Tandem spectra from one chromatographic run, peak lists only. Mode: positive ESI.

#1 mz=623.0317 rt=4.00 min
540.0095 = 100
477.9916 = 52
558.0192 = 44
623.0345 = 44
393.9722 = 42
475.9957 = 39
455.9895 = 33
413.9782 = 27
331.9553 = 24
415.9738 = 22
351.9612 = 16
541.0106 = 13
289.9447 = 13
125.9914 = 10
269.9371 = 10
457.9850 = 10
290.9284 = 10
333.9503 = 8

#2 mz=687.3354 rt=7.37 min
229.1548 = 100
687.3327 = 47
70.0648 = 20
440.2509 = 16
251.1510 = 15
212.1029 = 12
167.0824 = 5

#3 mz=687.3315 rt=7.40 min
229.1544 = 100
687.3321 = 50
70.0646 = 23
440.2512 = 17
217.0819 = 16
288.1186 = 8
167.0813 = 6
534.2209 = 5
678.8209 = 5

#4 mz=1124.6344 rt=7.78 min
1124.6339 = 100
926.4976 = 34
583.3238 = 28
781.4589 = 13
344.1814 = 12
342.1808 = 11
455.2645 = 11
472.2406 = 5
454.2303 = 4
653.4033 = 3
199.1437 = 3
296.1971 = 3
682.3941 = 2
486.2717 = 2
229.1175 = 2
427.2710 = 2
70.0648 = 2
359.2083 = 2

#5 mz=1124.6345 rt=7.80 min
1124.6340 = 100
926.4982 = 36
583.3250 = 25
781.4611 = 13
344.1812 = 12
455.2653 = 10
342.1809 = 9
472.2414 = 6
653.4043 = 3
199.1446 = 3
486.2701 = 2
296.1964 = 2
229.1174 = 2
359.2072 = 2
70.0648 = 2

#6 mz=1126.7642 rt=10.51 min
376.2588 = 100
377.2620 = 22
751.5099 = 21
394.2698 = 3

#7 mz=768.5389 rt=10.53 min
376.2590 = 100
398.2408 = 70
393.2855 = 35
582.8586 = 7
404.2382 = 5

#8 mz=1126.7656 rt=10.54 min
376.2594 = 100
377.2627 = 22
751.5107 = 20
394.2701 = 3

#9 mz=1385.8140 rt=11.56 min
311.2578 = 100
452.2765 = 41
903.5449 = 33

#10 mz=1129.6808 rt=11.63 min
311.2583 = 100
903.5472 = 19
452.2776 = 18

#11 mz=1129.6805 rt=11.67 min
311.2579 = 100
452.2762 = 21
903.5447 = 19

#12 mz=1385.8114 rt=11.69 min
311.2576 = 100
452.2763 = 41
903.5459 = 29
1385.8099 = 2

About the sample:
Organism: Halomonas
Instrument: impact II
Study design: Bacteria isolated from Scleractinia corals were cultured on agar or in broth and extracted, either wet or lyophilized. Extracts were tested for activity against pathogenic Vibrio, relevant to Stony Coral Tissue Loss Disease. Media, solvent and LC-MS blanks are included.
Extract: Lyophilized
Medium: broth
Strain: McH1-25
Dataset: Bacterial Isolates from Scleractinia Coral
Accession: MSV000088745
